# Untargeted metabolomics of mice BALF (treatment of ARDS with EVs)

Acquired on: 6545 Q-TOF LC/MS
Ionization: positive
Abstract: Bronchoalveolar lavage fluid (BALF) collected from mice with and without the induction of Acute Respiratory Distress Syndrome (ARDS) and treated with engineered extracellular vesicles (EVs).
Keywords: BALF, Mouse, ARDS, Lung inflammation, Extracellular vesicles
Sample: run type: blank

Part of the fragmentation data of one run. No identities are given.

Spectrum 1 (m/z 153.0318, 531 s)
153.0303 100
143.9788 8
135.0176 22
134.9386 6
124.9651 12
122.9671 19
121.0469 8
121.0064 8
120.9807 25
88.9531 46

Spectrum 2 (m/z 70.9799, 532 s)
71.0931 1
71.0493 100
70.9796 23

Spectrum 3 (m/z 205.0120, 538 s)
205.0141 100
195.9334 17
195.9198 11
189.0101 5
188.9320 8
187.2400 2
187.0028 60
186.9705 8
172.9855 53
172.9346 17
168.9916 14
164.9732 3
160.9360 6
158.9978 3
154.9747 5
144.9918 4
142.9820 4
106.9509 6

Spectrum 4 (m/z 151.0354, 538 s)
133.0220 16
123.1141 8
119.0097 29
116.9283 22
109.0640 7
103.0145 100
100.9531 18
88.9972 14
86.9605 36
84.9597 22
79.0529 7
78.9812 9
73.0028 7
60.9881 4
55.9357 9

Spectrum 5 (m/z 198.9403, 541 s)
181.0354 8
167.0148 11
166.9585 4
154.9492 8
154.9190 4
152.0596 4
150.9990 4
150.9612 17
150.9134 7
148.9983 4
136.9827 6
135.0200 6
134.9418 9
120.9569 12
88.9636 4
84.9592 100
80.0459 4
58.0640 5

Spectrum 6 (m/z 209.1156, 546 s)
209.1119 21
191.0446 19
182.9150 31
177.0311 28
172.9546 46
157.9058 31
156.9547 13
148.9988 39
146.9331 19
139.0206 16
138.9002 13
133.0262 25
132.9956 33
130.9560 25
129.0088 16
107.0196 19
93.0682 26
84.9594 100

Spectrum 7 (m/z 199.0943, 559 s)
181.0096 13
180.9757 16
167.0335 15
166.9626 28
162.9223 8
157.9190 15
154.9497 11
150.9998 11
150.9635 6
148.9553 18
147.0067 11
137.0330 10
136.9822 16
134.9437 12
124.9404 16
121.9822 10
86.0972 7
84.9597 100

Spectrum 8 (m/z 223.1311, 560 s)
207.0292 89
204.9041 91
204.8774 34
191.1023 71
190.9435 55
186.9740 38
173.9388 39
172.9716 53
172.9325 46
154.0247 55
148.9546 83
140.9832 39
130.9458 75
128.9419 56
121.0021 32
108.9419 39
102.9710 43
84.9604 100

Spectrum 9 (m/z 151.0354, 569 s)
133.0258 32
132.0670 4
121.0127 10
119.0087 15
118.9727 5
109.9604 9
108.0793 7
103.9535 6
103.0139 100
93.0690 5
92.9986 17
90.9958 8
88.9989 16
86.9567 34
84.9614 20
72.9831 9
68.9816 10
62.9824 18

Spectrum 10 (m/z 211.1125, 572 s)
211.1146 34
192.9387 41
178.9553 18
166.9408 100
166.0854 27
164.9410 17
161.0191 29
160.9710 50
158.9935 28
150.9447 43
149.0132 49
148.9612 70
146.9603 60
134.8998 28
127.0403 41
108.0905 21
105.0344 36
84.9597 71

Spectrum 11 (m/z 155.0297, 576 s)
124.9652 13
123.0015 18
122.9528 6
121.9454 7
116.9319 5
108.9560 4
106.9978 5
106.9518 8
103.0107 5
95.0081 100
93.0357 6
92.9939 34
90.9055 4
84.9570 7
76.9991 27
75.0019 8
64.9979 11
58.9536 6

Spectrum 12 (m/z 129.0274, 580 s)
110.9523 8
109.0249 8
100.9327 8
97.0048 100
85.0255 14
84.9617 30
83.0084 19
79.0139 25
76.9972 16
68.9818 25
68.9634 5
56.9629 8
56.9434 19
53.9487 8

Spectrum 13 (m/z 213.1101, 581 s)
213.1130 36
199.8838 30
164.8963 15
163.0141 14
162.9452 12
153.9331 33
152.8587 16
150.9996 44
150.9597 6
148.9541 18
137.0192 17
134.9404 8
133.0055 31
130.9469 34
84.9596 100
56.9654 18

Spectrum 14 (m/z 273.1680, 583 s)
273.1673 100
264.9085 1
263.9260 7
256.1095 2
255.1250 2
255.0497 2
254.9411 3
247.9492 1
247.8922 10
242.8971 2
241.9937 2
241.2504 4
240.9642 3
240.9212 3
229.0725 2
226.9048 3
225.0504 1
222.8509 2

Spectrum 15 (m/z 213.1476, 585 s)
213.1449 53
194.9498 22
194.9025 27
183.9140 32
180.9720 27
180.9538 37
177.0355 28
168.9374 25
166.9269 59
165.9329 22
163.0143 35
150.9633 34
150.9476 60
148.9983 41
147.0182 53
144.9959 30
136.0749 60
84.9588 100

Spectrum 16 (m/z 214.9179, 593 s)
214.9192 100
205.9500 9
204.9016 8
198.0058 10
197.0345 1
196.9876 6
183.0145 5
182.9870 6
182.9628 19
182.9385 7
170.9325 5
165.0025 4
154.9390 9
151.9947 5
140.9154 5
84.9606 9
81.0682 1
58.9627 3

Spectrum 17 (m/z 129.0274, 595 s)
110.9337 11
109.0213 18
100.9318 21
97.0040 100
85.0262 19
85.0156 6
84.9591 17
83.0862 5
83.0092 8
81.0260 6
79.0148 57
76.9989 6
68.9823 33
64.9763 11
56.9632 9
56.9416 31

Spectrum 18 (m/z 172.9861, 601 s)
172.9859 100
165.1195 1
155.1081 6
154.9771 8
141.0021 4
140.9732 3
140.9535 4
136.9181 5
134.9404 1
129.0125 7
124.9642 11

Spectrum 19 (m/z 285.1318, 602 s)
285.1311 100
267.1181 9
266.9885 11
266.9169 13
266.8754 12
262.8599 8
253.0738 20
249.8754 12
248.9091 12
234.9505 26
234.8700 20
225.0177 7
221.0420 15
212.0852 8
208.9489 15
194.8893 18
181.0828 15
58.0644 17

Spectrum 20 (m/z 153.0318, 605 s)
153.0326 93
135.0198 46
134.9774 9
134.9543 10
134.9409 14
122.9591 24
121.0441 36
121.0069 29
120.9787 100
120.9523 6
105.0116 11
90.9939 17
88.9525 79

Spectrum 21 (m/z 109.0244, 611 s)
109.0244 100
99.9636 9
84.9623 1
79.0137 27
76.9274 4
73.9297 1

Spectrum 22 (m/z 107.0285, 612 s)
107.0286 100
105.0120 6
97.9760 10
93.1156 1
89.0190 4
88.9529 3
84.9590 2
83.9750 3
77.0173 10
74.9705 1
74.9316 3

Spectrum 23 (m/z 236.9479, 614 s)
236.9469 100
219.0093 8
218.9369 24
205.0122 17
204.9585 26
196.0026 14
188.9847 5
187.8325 1
186.9939 4
172.9946 1
172.9452 22

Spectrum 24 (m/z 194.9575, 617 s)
177.0351 9
172.9743 5
163.0597 20
162.9806 4
162.9524 3
162.9360 10
158.9787 14
148.9601 8
147.0204 10
133.0503 10
130.9465 4
118.9463 6
116.9281 3
104.9477 6
98.9900 3
84.9601 100
60.9873 4
58.9398 5

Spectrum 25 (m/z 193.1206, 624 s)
193.1198 9
188.9372 10
161.0203 20
160.9361 16
159.9429 21
157.0671 10
154.9706 10
142.9997 13
137.9842 10
128.9647 11
127.0072 12
117.0017 11
116.9315 11
112.9875 7
103.0183 10
93.0097 11
84.9604 100
58.0642 15

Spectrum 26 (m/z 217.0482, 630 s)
196.8914 19
186.9256 19
185.0262 25
184.9612 100
181.0578 15
181.0069 32
174.9196 14
173.9309 21
173.0448 14
166.9954 94
152.9793 20
144.9369 24
136.9825 16
117.0695 15
100.9908 16
88.9947 23
88.9757 15
84.9599 94

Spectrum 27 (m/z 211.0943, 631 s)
211.0923 100
203.9455 38
193.0673 26
192.9852 9
192.9572 8
192.9376 25
189.1227 15
180.9936 10
178.9554 43
166.9734 8
166.9424 15
165.9293 5
160.9770 43
148.9513 42
146.9472 8
146.9307 22
84.9588 31
80.9465 15

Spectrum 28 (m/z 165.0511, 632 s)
151.0393 14
147.0461 12
132.8995 18
130.9466 19
125.9348 16
124.9177 12
121.9411 21
117.0300 47
103.0138 94
100.9320 100
88.9989 14
88.9686 79
87.0163 16
86.9610 20
84.9598 33
73.0014 15
68.9812 35
56.9426 45

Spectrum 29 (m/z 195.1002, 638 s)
188.9381 4
174.9674 8
163.0384 13
163.0140 4
148.9586 11
147.9229 13
136.9298 6
136.0440 4
130.9662 14
119.0035 4
118.9745 8
118.9468 18
116.9280 10
109.9955 5
106.9911 4
96.9955 6
84.9601 100
55.9333 8

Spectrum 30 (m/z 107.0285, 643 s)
107.0282 100
98.0104 1
97.9578 36
89.0216 4
77.0167 19
75.0037 7
74.9282 2
62.9832 2

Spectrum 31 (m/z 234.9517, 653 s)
217.0222 37
216.9411 100
202.9617 43
199.0182 12
190.9434 14
188.9471 48
186.1827 17
185.9755 18
180.9461 21
172.9478 24
170.9365 12
158.9389 30
144.9364 18
117.0032 18
98.9739 13
86.9574 22
84.9615 41
75.0583 21

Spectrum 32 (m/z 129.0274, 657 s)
100.9504 6
100.9356 6
97.0036 100
91.9566 7
89.9782 10
85.0204 6
85.0110 9
84.9593 14
83.0080 4
79.0114 11
78.9835 6
76.9986 14
74.9439 13
68.9833 26
62.9810 5
59.0060 8

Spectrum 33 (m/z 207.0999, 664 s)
178.9607 40
174.9700 10
174.9330 41
167.9283 22
162.9482 45
160.9928 46
159.0431 18
156.9703 15
149.0575 38
142.9846 84
130.9468 10
128.9826 58
117.0001 100
97.0664 99
93.0676 27
86.9559 70
84.9573 50
58.9601 31

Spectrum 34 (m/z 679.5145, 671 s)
679.5179 100
663.4620 17
661.4941 14
493.2786 13
379.2180 16
290.1636 14
254.1584 21
141.0891 18
138.1014 18
125.0611 17
97.0636 17
95.0501 16
94.0719 28
93.0696 19
83.0511 29
81.0341 19
79.0561 29
75.0438 17

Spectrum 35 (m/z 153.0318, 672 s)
153.0312 100
136.9664 17
135.0245 15
134.9686 18
133.0225 18
124.9656 14
122.9666 7
121.0426 8
121.0007 25
120.9785 86
92.9480 11
90.9929 11

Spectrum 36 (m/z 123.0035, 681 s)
123.0025 100
113.9716 7
107.8946 3
104.9657 17
95.0075 70
90.9791 9
90.9046 6

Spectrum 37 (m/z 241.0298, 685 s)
217.9740 21
209.7981 4
208.9095 71
205.0332 27
194.9790 18
191.0010 12
190.9677 72
190.9458 9
179.1052 100
176.9015 6
146.9374 77
110.9553 41
97.0980 70
69.0677 87

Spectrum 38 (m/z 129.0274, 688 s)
100.9534 6
100.9292 4
97.0047 100
89.0174 7
85.0247 16
84.9597 22
79.0160 7
76.9966 24
69.0697 6
68.9821 68
56.9640 10
56.9419 9
55.9323 6
52.9472 5

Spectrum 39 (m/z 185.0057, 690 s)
166.9939 88
157.0672 36
155.0015 33
154.9796 27
152.9826 72
148.9606 22
136.9863 59
135.0194 42
134.8901 35
124.9892 22
122.9692 100
120.9530 68
113.0967 32
110.9595 26
105.0121 23
84.9576 70
69.0680 29
57.0315 30

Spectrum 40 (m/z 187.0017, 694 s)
187.0020 100
176.9853 13
168.9907 16
159.0231 3
155.0048 21
138.9791 16
85.0069 1
84.9626 22

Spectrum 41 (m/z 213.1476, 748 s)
213.1489 100
162.9045 10
149.0911 4
148.9555 24
125.0950 10
84.9604 16
69.0680 35

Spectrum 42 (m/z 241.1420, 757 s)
209.1091 20
208.9743 6
208.9053 72
190.9394 29
188.9093 8
176.9989 100
172.9995 22
144.9120 26
137.0288 9
113.0554 23

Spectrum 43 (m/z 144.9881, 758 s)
144.9878 70
135.9643 5
128.9695 5
126.9670 3
113.0270 6
109.1022 10
101.9859 4
98.9885 9
84.9597 100
84.9372 3

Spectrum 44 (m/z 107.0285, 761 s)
107.0286 100
89.0287 1
89.0172 3
84.9594 10
79.0561 7
77.0189 21
75.0032 8
74.9647 4
74.9296 12

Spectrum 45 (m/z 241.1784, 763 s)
241.1747 100
209.0653 19
208.9535 12
193.0284 8
190.9302 32
188.9605 25
188.9175 8
187.9491 8
179.0294 11
176.9919 35
170.9390 13
165.1097 16
162.9344 31
146.9313 27
121.9444 16
85.0640 19
84.9567 17
57.0681 9

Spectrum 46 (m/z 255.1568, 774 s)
255.1591 33
236.9739 52
223.1309 73
223.1169 100
222.9667 35
222.9200 28
208.9361 29
206.9895 28
205.0163 59
204.9688 60
195.0627 34
191.9202 61
191.0012 29
190.9677 30
178.8709 54
149.1319 36
139.0777 78
84.9604 54

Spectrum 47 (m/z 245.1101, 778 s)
226.9015 53
214.8620 21
213.0249 10
212.9420 31
208.9232 15
203.9008 59
199.0392 7
198.9067 20
183.0125 6
182.9029 10
180.9092 49
180.1732 11
148.9503 10
125.0586 20
124.9911 40
84.9594 100
69.0991 5
69.0670 58

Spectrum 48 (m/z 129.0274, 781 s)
109.0220 16
97.0042 100
95.0091 5
94.9875 9
85.0239 15
84.9594 10
83.0110 16
81.9602 6
79.0128 5
76.9972 3
70.9781 3
68.9833 7
56.9413 9
52.9419 6

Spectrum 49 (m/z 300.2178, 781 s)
282.9317 37
281.9320 21
268.8777 24
249.9951 29
245.9642 54
240.9309 68
240.9084 62
237.9721 37
237.0998 39
236.9593 20
235.9583 40
233.9737 28
210.9325 49
206.1392 44
195.1336 35
132.0795 63
97.0625 100
58.0652 96

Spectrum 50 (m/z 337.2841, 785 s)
334.8885 4
318.9259 5
306.0186 3
304.8998 4
293.1654 3
291.0557 10
291.0024 8
289.9203 12
284.9407 6
282.9383 6
272.8562 5
263.0513 5
247.0641 9
231.1032 6
218.1311 4
181.1378 4
180.1374 100
83.0590 10

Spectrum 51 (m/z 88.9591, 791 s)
86.9568 22
83.9852 100
80.0017 42
71.9296 23
61.0278 29
60.9865 38
60.9748 23
59.0080 24
57.9775 60
56.9408 91

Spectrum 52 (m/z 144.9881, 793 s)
144.9859 99
134.9369 4
127.9728 7
127.0395 10
113.0261 8
101.0066 13
98.9903 9
84.9603 100

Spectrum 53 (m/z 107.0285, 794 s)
105.0687 14
97.9569 16
84.9609 35
82.9595 10
77.0173 8
75.0024 100
74.9312 57
59.0083 34
58.9693 22
56.9653 27

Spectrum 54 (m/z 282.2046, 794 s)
282.2069 38
264.9255 6
264.1955 7
251.1852 16
250.1785 100
246.9436 5
238.1443 13
232.9886 10
232.9187 5
232.8491 27
232.0369 5
217.9802 5
217.9094 5
216.9968 6
204.9848 6
199.9653 11
148.0577 6
125.0527 5

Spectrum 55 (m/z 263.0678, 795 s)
231.0177 13
212.9469 14
199.9454 17
198.9598 26
198.9370 59
198.8982 7
186.8988 10
156.8900 69
155.0491 9
151.0511 26
150.9682 18
134.9433 18
110.0179 27
98.9871 11
88.9800 11
84.9591 100
59.0658 13
57.0676 12

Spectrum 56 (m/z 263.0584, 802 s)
236.1572 31
230.8853 38
214.2110 29
212.9794 50
204.9616 31
201.9411 34
201.0627 33
198.9424 90
195.9482 45
176.9224 48
173.0463 55
156.8889 100
152.1114 68
122.0792 38
88.9761 32
84.9596 94
74.0600 38
58.0619 40

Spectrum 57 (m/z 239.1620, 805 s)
239.1620 100
221.9158 40
220.9455 22
207.1001 41
188.9272 40
183.1029 43
176.9948 66
174.9519 100
165.9694 35
162.9829 22
161.9394 30
160.9393 61
155.0018 61
125.0967 62
116.9952 48
97.0616 22
84.9571 53
80.0206 25

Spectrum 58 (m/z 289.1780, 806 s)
289.1736 100
238.9405 35
227.0609 15
225.0798 23
224.9093 15
220.9270 40
220.8896 30
214.1148 43
211.9934 27
194.1604 34
189.0529 25
172.9768 34
163.9697 52
138.9199 40
123.1152 31
91.0551 24
90.9768 52
84.9579 16

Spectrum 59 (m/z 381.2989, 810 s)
364.1678 39
363.1768 45
343.1940 66
331.1545 81
328.9132 54
319.1154 33
317.0860 45
316.9591 64
316.9138 34
304.9533 46
287.0028 63
274.9866 55
266.9563 50
235.0555 38
213.9791 71
191.0073 35
167.0354 43
136.9184 100

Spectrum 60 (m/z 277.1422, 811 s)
277.1443 100
259.1609 35
245.1515 22
233.0261 39
226.9763 44
226.9059 31
224.9104 43
200.9991 20
198.9120 22
195.9518 41
164.9324 20
146.9222 29
107.0880 31
90.9772 38
84.9601 96
80.0453 19
70.0724 20
58.0624 37
